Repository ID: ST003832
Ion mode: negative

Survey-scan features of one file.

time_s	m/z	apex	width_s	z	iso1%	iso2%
644	323.079	4.7e4	9	-	-	-
644	372.039	3.9e4	9	-	-	-
645	333.060	4.2e5	11	-	-	-
645	323.063	3.4e5	26	1	11	-
645	379.069	2.4e5	20	-	-	-
645	212.021	2.0e5	15	-	-	-
645	334.059	2.0e5	11	1	21	4
645	359.121	1.7e5	9	1	16	-
645	141.020	1.2e5	18	-	-	-
645	133.008	1.2e5	8	-	-	-
645	172.026	1.2e5	12	-	-	-
645	283.030	1.1e5	12	-	-	-
645	397.081	1.1e5	9	-	-	-
645	259.023	9.1e4	14	-	-	-
645	237.125	8.6e4	43	-	-	-
645	217.036	8.5e4	9	-	-	-
645	293.052	8.0e4	12	-	-	-
645	241.031	5.4e4	6	-	-	-
645	442.074	5.3e4	14	1	40	-
645	263.040	5.1e4	4	-	-	-
645	205.036	5.1e4	8	-	-	-
645	127.040	4.8e4	29	-	-	-
645	235.992	4.7e4	11	-	-	-
645	154.088	4.6e4	35	-	-	-
645	302.052	4.3e4	14	-	-	-
645	125.900	4.1e4	8	-	-	-
645	123.009	3.9e4	15	-	-	-
647	395.065	3.3e5	11	1	13	-
647	382.064	3.1e5	11	-	-	-
647	394.068	8.0e4	12	-	-	-
647	365.054	4.7e5	8	1	11	-
647	127.004	4.3e5	88	1	8	-
647	206.031	2.8e5	14	-	-	-
647	353.037	1.9e5	15	-	-	-
647	125.025	1.3e5	20	-	-	-
647	179.048	1.2e5	12	-	-	-
647	201.005	1.1e5	18	-	-	-
647	367.106	1.1e5	8	-	-	-
647	115.077	1.1e5	76	-	-	-
647	236.042	7.9e4	9	-	-	-
647	78.959	7.9e4	9	-	-	-
647	142.015	7.3e4	18	-	-	-
647	160.026	6.3e4	21	-	-	-
647	405.049	6.2e4	22	-	-	-
647	159.030	6.2e4	20	-	-	-
647	157.015	5.9e4	21	-	-	-
647	553.085	5.9e4	19	-	-	-
647	481.980	5.5e4	20	-	-	-
647	179.020	5.1e4	9	-	-	-
647	348.956	4.0e4	6	-	-	-
648	320.068	1.0e5	6	-	-	-
648	350.054	4.6e4	12	-	-	-
648	360.027	5.4e5	12	-	-	-
648	377.018	4.5e5	12	1	12	-
648	316.037	4.5e5	11	-	-	-
648	321.064	3.8e5	9	1	13	-
648	395.029	3.3e5	16	1	15	-
648	321.028	3.2e5	14	1	9	-
648	333.028	3.0e5	11	1	11	-
648	133.009	2.1e5	6	-	-	-
648	198.986	1.6e5	14	-	-	-
648	106.023	1.5e5	17	-	-	-
648	236.988	1.5e5	11	-	-	-
648	364.058	1.1e5	9	-	-	-
648	332.032	9.3e4	9	-	-	-
648	348.039	9.2e4	9	-	-	-
648	365.018	8.4e4	14	-	-	-
648	320.031	7.0e4	17	-	-	-
648	112.004	6.6e4	18	-	-	-
648	107.024	5.2e4	12	-	-	-
648	140.036	5.2e4	11	-	-	-
648	88.041	4.3e4	27	-	-	-
648	376.033	4.1e4	5	-	-	-
648	373.023	3.9e4	8	-	-	-
648	124.041	3.9e4	6	-	-	-
648	97.030	3.9e4	6	-	-	-
650	318.016	2.7e5	10	-	-	-
650	133.010	2.4e5	12	-	-	-
650	133.054	1.8e5	11	-	-	-
650	362.006	1.7e5	11	-	-	-
650	174.005	1.2e5	11	-	-	-
650	394.032	9.1e4	15	-	-	-
650	374.018	8.2e4	9	-	-	-
650	294.984	7.9e4	17	-	-	-
650	407.009	7.9e4	15	-	-	-
650	299.016	7.8e4	12	-	-	-
650	222.062	6.6e4	8	-	-	-
650	82.030	4.9e4	38	-	-	-
650	159.011	4.8e4	9	-	-	-
650	398.980	4.7e4	8	-	-	-
650	289.038	4.6e4	11	-	-	-
651	376.999	5.9e4	10	-	-	-
651	274.026	1.4e5	9	1	13	32
651	376.022	1.0e5	14	-	-	-
651	305.033	9.2e4	11	-	-	-
651	170.994	7.3e4	17	-	-	-
651	137.028	5.9e4	12	-	-	-
651	364.006	5.9e4	14	-	-	-
651	276.041	4.8e4	9	-	-	-
651	314.966	3.8e4	9	-	-	-
653	275.022	5.3e5	9	1	8	-
653	277.038	1.9e5	14	1	6	-
653	308.993	9.8e4	8	-	-	-
653	392.028	4.9e4	9	-	-	-
653	445.054	4.2e4	8	-	-	-
653	331.031	4.1e4	18	-	-	-
653	247.027	3.9e4	11	-	-	-
653	135.019	4.1e5	12	-	-	-
653	133.020	2.3e5	9	-	-	-
653	132.974	2.0e5	11	-	-	-
653	480.983	1.2e5	17	-	-	-
653	133.057	9.1e4	8	-	-	-
653	296.963	5.3e4	9	-	-	-
653	307.031	5.2e4	11	-	-	-
653	174.947	4.7e4	12	-	-	-
653	224.979	4.4e4	10	-	-	-
653	315.017	3.8e4	11	-	-	-
655	168.991	2.0e5	12	-	-	-
655	229.036	9.6e4	21	-	-	-
655	133.022	9.4e4	6	-	-	-
655	507.080	8.0e4	10	-	-	-
655	158.010	7.2e4	17	-	-	-
655	153.020	6.0e4	35	-	-	-
655	428.991	5.3e4	14	-	-	-
655	194.947	4.1e4	6	-	-	-
656	318.048	2.1e5	12	-	-	-
656	166.055	1.9e5	78	-	-	-
656	78.959	1.8e5	6	-	-	-
656	86.025	1.4e5	29	-	-	-
656	465.090	1.2e5	12	-	-	-
656	326.974	7.9e4	11	-	-	-
656	369.032	5.6e4	14	-	-	-
656	126.020	5.0e4	8	-	-	-
656	185.119	4.4e4	9	-	-	-
656	507.044	4.1e4	8	-	-	-
656	347.003	3.8e4	8	-	-	-
658	91.022	1.7e5	79	-	-	-
658	303.036	7.8e4	12	-	-	-
658	146.994	7.3e4	6	-	-	-
658	90.028	5.4e4	11	-	-	-
658	180.990	4.8e4	36	-	-	-
658	156.031	4.7e4	11	-	-	-
658	169.099	4.1e4	9	-	-	-
658	355.016	3.9e4	9	-	-	-
659	407.028	5.0e5	12	-	-	-
659	348.027	4.2e5	6	-	-	-
659	321.047	3.7e5	12	1	11	-
659	406.032	1.7e5	24	-	-	-
659	392.037	1.6e5	6	1	17	-
659	424.041	1.3e5	5	-	-	-
659	426.983	1.1e5	5	-	-	-
659	404.029	6.0e4	8	-	-	-
659	385.027	4.2e4	5	-	-	-
659	382.994	3.9e4	5	-	-	-
659	134.987	1.7e5	6	-	-	-
659	310.989	1.3e5	9	-	-	-
659	289.033	1.1e5	13	-	-	-
659	625.950	7.4e4	5	-	-	-
659	247.046	4.0e4	7	-	-	-
660	537.055	1.3e5	9	1	26	-
661	135.023	5.0e5	10	-	-	-
661	424.053	1.1e5	18	1	26	-
661	408.032	1.0e5	6	-	-	-
661	757.972	1.0e5	6	-	-	-
661	389.018	7.9e4	6	-	-	-
661	129.092	7.5e4	68	-	-	-
661	453.071	6.1e4	13	-	-	-
661	390.956	5.8e4	5	-	-	-
661	239.004	5.4e4	3	-	-	-
661	328.938	5.1e4	9	-	-	-
661	83.025	4.7e4	41	-	-	-
661	603.967	4.6e4	9	-	-	-
661	285.976	4.4e4	5	-	-	-
661	166.051	4.4e4	8	-	-	-
661	543.936	4.0e4	6	-	-	-
661	536.057	4.0e4	6	-	-	-
662	81.046	1.1e5	50	-	-	-
662	423.262	8.9e4	5	-	-	-
662	230.987	6.9e4	3	-	-	-
662	123.057	4.8e4	14	-	-	-
662	510.990	3.8e4	4	-	-	-
662	560.907	3.8e4	5	-	-	-
663	531.950	1.6e5	13	-	-	-
663	506.020	5.9e4	18	-	-	-
664	207.004	4.1e5	6	-	-	-
664	530.954	3.0e5	15	-	-	-
664	517.970	2.1e5	5	1	19	-
664	558.914	8.8e4	15	-	-	-
664	233.155	7.2e4	10	-	-	-
664	440.999	6.8e4	7	-	-	-
664	422.065	6.4e4	3	-	-	-
664	518.472	6.0e4	4	2	65	-
664	539.070	6.0e4	12	-	-	-
664	421.795	5.5e4	4	-	-	-
664	546.970	5.3e4	4	-	-	-
664	364.042	4.7e4	6	-	-	-
664	362.042	4.4e4	11	-	-	-
664	570.966	4.0e4	15	-	-	-
665	516.975	8.9e4	12	-	-	-
665	547.963	6.9e4	13	-	-	-
665	78.959	3.7e5	15	-	-	-
665	158.925	1.9e5	15	-	-	-
665	392.904	1.8e5	12	-	-	-
665	265.472	1.8e5	4	-	-	-
665	278.952	8.9e4	4	-	-	-
665	424.257	5.5e4	4	-	-	-
665	497.056	5.3e4	9	-	-	-
665	563.937	5.2e4	3	-	-	-
665	440.059	5.1e4	6	-	-	-
667	528.960	4.9e5	15	-	-	-
667	207.024	4.2e5	7	-	-	-
667	72.993	3.4e5	18	-	-	-
667	134.047	2.9e5	21	-	-	-
667	368.484	1.8e5	7	-	-	-
667	135.945	1.1e5	79	-	-	-
667	517.474	8.6e4	6	-	-	-
667	438.058	8.0e4	4	-	-	-
667	325.042	7.5e4	4	-	-	-
667	280.057	6.7e4	4	-	-	-
668	457.997	4.6e5	20	-	-	-
668	367.487	2.1e5	9	2	29	-
668	422.785	2.0e5	11	-	-	-
668	422.005	1.2e5	25	-	-	-
668	535.038	3.7e4	12	-	-	-
668	74.001	2.2e5	15	-	-	-
668	545.969	1.4e5	12	-	-	-
668	244.962	1.3e5	12	-	-	-
668	101.004	1.2e5	18	-	-	-
668	101.003	1.1e5	12	-	-	-
669	536.959	9.2e4	13	-	-	-
669	587.981	9.1e4	15	-	-	-
669	440.986	8.1e4	15	-	-	-
669	368.986	5.0e4	12	-	-	-
670	71.014	4.9e5	31	-	-	-
670	89.006	3.5e5	9	-	-	-
670	105.758	3.2e5	30	-	-	-
670	535.972	1.8e5	12	-	-	-
670	306.052	1.7e5	19	-	-	-
670	228.984	1.5e5	9	-	-	-
670	142.051	1.3e5	6	-	-	-
670	86.025	1.2e5	6	-	-	-
670	277.145	1.1e5	4	-	-	-
670	422.257	1.1e5	18	-	-	-
670	256.237	1.0e5	7	-	-	-
670	379.023	9.2e4	10	-	-	-
670	516.959	7.3e4	18	-	-	-
670	589.975	6.3e4	16	-	-	-
671	437.007	1.1e5	27	-	-	-
671	166.055	9.6e4	6	-	-	-
671	284.979	8.9e4	4	-	-	-
672	402.996	2.2e5	9	-	-	-
672	421.790	8.0e4	7	-	-	-
672	261.026	7.8e4	15	-	-	-
672	438.059	6.3e4	4	-	-	-
672	233.155	5.0e4	4	-	-	-
674	439.986	4.0e5	15	-	-	-
674	426.031	4.0e5	14	-	-	-
674	422.793	3.7e5	16	-	-	-
674	206.938	2.9e5	6	-	-	-
674	278.056	2.4e5	4	-	-	-
674	290.008	1.9e5	10	-	-	-
674	282.519	1.9e5	10	-	-	-
674	146.046	1.6e5	38	-	-	-
674	422.977	1.4e5	18	-	-	-
674	188.982	1.4e5	27	-	-	-
674	86.001	1.3e5	13	-	-	-
674	713.506	1.3e5	18	-	-	-
674	421.802	1.0e5	9	-	-	-
674	598.103	9.5e4	6	-	-	-
674	423.120	8.9e4	6	-	-	-
674	422.066	8.7e4	12	-	-	-
674	280.057	8.0e4	4	-	-	-
674	238.979	7.3e4	4	-	-	-
674	289.116	7.3e4	12	-	-	-
674	308.051	5.8e4	15	-	-	-
675	423.255	3.7e5	16	-	-	-
675	423.061	3.4e5	28	-	-	-
675	403.993	3.1e5	15	1	32	-
675	422.052	1.2e5	28	-	-	-
675	366.999	4.1e4	10	-	-	-
675	378.037	5.2e5	24	-	-	-
675	207.096	2.6e5	9	-	-	-
675	364.042	1.6e5	9	-	-	-
675	282.021	1.5e5	4	-	-	-
675	423.112	1.1e5	7	-	-	-
675	381.069	1.1e5	4	-	-	-
675	423.095	9.1e4	3	-	-	-
675	304.982	8.9e4	9	-	-	-
677	380.037	2.6e5	18	1	29	-
677	104.036	3.1e5	12	-	-	-
677	333.067	2.9e5	13	1	17	-
677	423.247	2.1e5	13	-	-	-
677	423.079	1.1e5	12	-	-	-
677	102.020	8.5e4	59	-	-	-
677	323.063	8.0e4	4	-	-	-
677	362.053	5.7e4	6	-	-	-
678	176.021	4.4e5	10	-	-	-
678	362.042	2.8e5	17	-	-	-
678	230.000	6.4e4	26	-	-	-
680	424.056	1.5e5	13	-	-	-
680	422.803	1.4e5	12	-	-	-
680	319.044	1.0e5	9	-	-	-
680	100.041	9.4e4	87	-	-	-
680	421.043	7.6e4	36	-	-	-
680	307.024	7.4e4	6	-	-	-
680	277.145	7.1e4	11	-	-	-
680	460.004	6.4e4	6	-	-	-
681	241.012	2.8e5	11	-	-	-
681	78.959	1.3e5	7	-	-	-
681	427.031	1.1e5	18	-	-	-
681	171.140	1.1e5	251	-	-	-
681	145.051	9.3e4	85	-	-	-
681	118.023	8.8e4	26	-	-	-
681	421.795	7.1e4	13	-	-	-
681	280.056	6.5e4	6	-	-	-
681	527.067	5.0e4	9	-	-	-
681	394.978	4.5e4	15	-	-	-
681	259.023	4.2e4	13	-	-	-
681	423.794	4.2e4	9	-	-	-
681	406.045	4.0e4	6	-	-	-
683	449.034	9.5e4	8	-	-	-
683	379.068	9.2e4	14	-	-	-
683	438.996	6.5e4	26	-	-	-
683	130.015	4.6e4	6	-	-	-
684	425.081	3.8e5	11	1	15	8
684	135.046	1.9e5	13	-	-	-
684	207.093	1.3e5	10	-	-	-
684	429.088	1.0e5	11	-	-	-
684	742.072	1.0e5	10	-	-	-
684	171.067	7.2e4	10	-	-	-
684	134.995	7.0e4	12	-	-	-
684	109.041	6.8e4	9	-	-	-
684	359.074	6.6e4	4	-	-	-
684	633.106	4.9e4	4	-	-	-
684	392.904	4.5e4	6	-	-	-
684	233.011	4.5e4	6	-	-	-
684	230.987	4.1e4	4	-	-	-
686	432.092	7.9e4	8	-	-	-
686	157.012	3.4e5	51	-	-	-
686	135.039	2.5e5	7	-	-	-
686	452.994	1.7e5	24	-	-	-
686	142.999	1.6e5	13	-	-	-
686	143.072	1.1e5	135	-	-	-
686	111.020	1.0e5	416	-	-	-
686	233.031	6.1e4	7	-	-	-
686	655.087	5.5e4	13	-	-	-
686	556.980	5.0e4	7	-	-	-
686	90.028	4.5e4	9	-	-	-
686	423.104	4.4e4	4	-	-	-
686	365.045	3.9e4	4	-	-	-
686	342.076	3.9e4	3	-	-	-
687	422.790	1.8e5	14	-	-	-
687	142.051	1.3e5	126	-	-	-
687	232.041	6.9e4	3	-	-	-
687	668.029	6.0e4	26	-	-	-
687	244.986	4.9e4	7	-	-	-
687	390.956	4.1e4	11	-	-	-
687	424.255	4.0e4	6	-	-	-
689	341.074	1.6e5	14	-	-	-
689	227.202	1.2e5	23	-	-	-
689	310.989	1.0e5	36	-	-	-
689	465.090	8.7e4	30	-	-	-
689	185.082	7.1e4	6	-	-	-
690	438.023	2.5e5	39	-	-	-
690	171.103	1.1e5	15	-	-	-
690	275.089	7.3e4	9	-	-	-
690	138.038	7.0e4	21	-	-	-
690	230.987	5.8e4	5	-	-	-
690	480.984	5.0e4	20	-	-	-
690	112.012	4.4e4	8	-	-	-
690	557.082	3.9e4	15	-	-	-
692	134.989	5.2e5	8	-	-	-
692	83.014	1.9e5	241	-	-	-
692	422.797	1.7e5	8	-	-	-
692	533.088	1.5e5	11	-	-	-
692	244.971	6.8e4	21	-	-	-
692	114.056	5.6e4	200	-	-	-
692	403.009	5.1e4	20	-	-	-
692	238.979	4.6e4	6	-	-	-
692	421.800	4.5e4	14	-	-	-
693	285.073	2.9e5	11	1	11	-
693	184.986	1.5e5	18	-	-	-
693	511.106	1.0e5	11	-	-	-
693	138.020	1.0e5	206	-	-	-
693	402.012	8.1e4	14	-	-	-
693	373.021	5.2e4	14	-	-	-
693	441.070	4.6e4	14	-	-	-
693	598.104	3.9e4	11	-	-	-
695	424.015	1.2e5	12	-	-	-
695	350.043	2.9e5	47	-	-	-
695	115.077	9.7e4	423	-	-	-
695	157.051	8.2e4	250	-	-	-
695	683.000	8.0e4	23	-	-	-
695	404.006	6.2e4	15	-	-	-
695	263.022	5.7e4	15	-	-	-
695	151.038	5.6e4	6	-	-	-
696	71.014	3.1e5	11	-	-	-
696	459.002	3.0e5	36	-	-	-
696	157.087	8.7e4	253	-	-	-
696	206.937	6.0e4	17	-	-	-
